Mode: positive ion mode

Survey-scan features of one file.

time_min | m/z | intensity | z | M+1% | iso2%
10.58 | 177.113 | 6.4e3 | - | - | -
10.58 | 561.413 | 4.5e3 | - | - | -
10.58 | 583.879 | 4.3e3 | - | - | -
10.58 | 179.128 | 4.0e3 | - | - | -
10.58 | 651.863 | 4.0e3 | - | - | -
10.58 | 175.097 | 4.0e3 | - | - | -
10.59 | 148.086 | 1.8e4 | - | - | -
10.59 | 576.410 | 1.6e4 | - | - | -
10.59 | 532.383 | 1.4e4 | 1 | 23 | -
10.59 | 879.736 | 1.3e4 | 1 | 50 | -
10.59 | 620.435 | 1.2e4 | 1 | 35 | -
10.59 | 664.459 | 9.0e3 | 1 | 33 | -
10.59 | 190.107 | 5.4e3 | - | - | -
10.59 | 708.494 | 4.3e3 | - | - | -
10.59 | 295.165 | 4.2e3 | - | - | -
10.59 | 232.154 | 4.0e3 | - | - | -
10.59 | 896.537 | 2.2e4 | 1 | 42 | -
10.59 | 309.089 | 1.9e4 | - | - | -
10.59 | 163.097 | 1.5e4 | - | - | -
10.59 | 231.138 | 1.0e4 | - | - | -
10.59 | 327.199 | 8.1e3 | - | - | -
10.59 | 213.114 | 6.2e3 | - | - | -
10.60 | 912.516 | 2.7e4 | - | - | -
10.60 | 437.236 | 2.6e4 | - | - | -
10.60 | 816.587 | 2.2e4 | - | - | -
10.60 | 385.899 | 1.9e4 | - | - | -
10.60 | 432.167 | 1.9e4 | - | - | -
10.60 | 800.521 | 1.7e4 | 1 | 48 | -
10.60 | 791.559 | 1.5e4 | - | - | -
10.60 | 544.337 | 1.2e4 | - | - | -
10.60 | 827.537 | 8.1e3 | - | - | -
10.60 | 870.541 | 2.7e4 | 1 | 45 | -
10.60 | 838.630 | 2.6e4 | 1 | 45 | -
10.60 | 745.599 | 2.4e4 | - | - | -
10.60 | 477.760 | 2.2e4 | - | - | -
10.60 | 730.529 | 2.2e4 | - | - | -
10.60 | 720.585 | 2.0e4 | 1 | 49 | -
10.60 | 410.761 | 1.9e4 | - | - | -
10.60 | 328.896 | 1.9e4 | - | - | -
10.60 | 422.761 | 1.7e4 | - | - | -
10.60 | 218.911 | 1.7e4 | - | - | -
10.60 | 476.312 | 1.7e4 | - | - | -
10.60 | 750.531 | 1.6e4 | 1 | 72 | -
10.60 | 240.968 | 1.5e4 | - | - | -
10.60 | 818.598 | 1.5e4 | - | - | -
10.60 | 362.886 | 1.5e4 | - | - | -
10.60 | 731.604 | 1.5e4 | - | - | -
10.60 | 343.194 | 1.3e4 | - | - | -
10.60 | 385.755 | 1.2e4 | - | - | -
10.60 | 199.948 | 1.2e4 | - | - | -
10.60 | 773.064 | 1.1e4 | - | - | -
10.60 | 786.073 | 1.1e4 | - | - | -
10.60 | 860.619 | 1.0e4 | 1 | 73 | -
10.60 | 842.499 | 9.5e3 | - | - | -
10.60 | 868.517 | 8.6e3 | - | - | -
10.60 | 822.642 | 8.1e3 | - | - | -
10.60 | 383.756 | 7.7e3 | - | - | -
10.60 | 399.978 | 6.9e3 | - | - | -
10.60 | 729.586 | 5.9e3 | - | - | -
10.60 | 894.533 | 5.9e3 | - | - | -
10.61 | 577.518 | 2.8e4 | 1 | 29 | -
10.61 | 372.271 | 2.7e4 | - | - | -
10.61 | 411.771 | 2.6e4 | - | - | -
10.61 | 405.790 | 2.4e4 | 2 | 54 | -
10.61 | 763.608 | 2.3e4 | - | - | -
10.61 | 143.981 | 2.2e4 | - | - | -
10.61 | 319.192 | 2.1e4 | - | - | -
10.61 | 386.761 | 2.1e4 | 2 | 48 | -
10.61 | 404.789 | 1.9e4 | 2 | 64 | -
10.61 | 728.557 | 1.7e4 | - | - | -
10.61 | 370.748 | 1.6e4 | - | - | -
10.61 | 806.089 | 1.5e4 | - | - | -
10.61 | 689.550 | 1.5e4 | - | - | -
10.61 | 764.545 | 1.4e4 | - | - | -
10.61 | 473.729 | 1.4e4 | - | - | -
10.61 | 490.818 | 1.3e4 | - | - | -
10.61 | 800.634 | 1.2e4 | - | - | -
10.61 | 385.281 | 1.1e4 | - | - | -
10.61 | 456.761 | 1.1e4 | - | - | -
10.61 | 522.356 | 8.6e3 | - | - | -
10.61 | 410.258 | 7.7e3 | - | - | -
10.61 | 974.484 | 7.4e3 | - | - | -
10.61 | 475.222 | 7.4e3 | - | - | -
10.61 | 361.270 | 7.3e3 | - | - | -
10.61 | 438.794 | 6.1e3 | - | - | -
10.61 | 316.914 | 5.9e3 | - | - | -
10.61 | 312.918 | 5.8e3 | - | - | -
10.61 | 738.527 | 5.5e3 | - | - | -
10.61 | 435.316 | 5.2e3 | - | - | -
10.61 | 606.551 | 4.5e3 | - | - | -
10.61 | 603.537 | 2.6e4 | 1 | 26 | -
10.61 | 299.889 | 1.7e4 | - | - | -
10.61 | 331.841 | 1.5e4 | - | - | -
10.61 | 167.984 | 1.4e4 | - | - | -
10.61 | 395.759 | 1.0e4 | 2 | 51 | -
10.61 | 341.179 | 1.0e4 | - | - | -
10.61 | 223.987 | 1.0e4 | - | - | -
10.61 | 481.236 | 9.9e3 | - | - | -
10.61 | 173.929 | 9.1e3 | - | - | -
10.61 | 464.344 | 7.0e3 | - | - | -
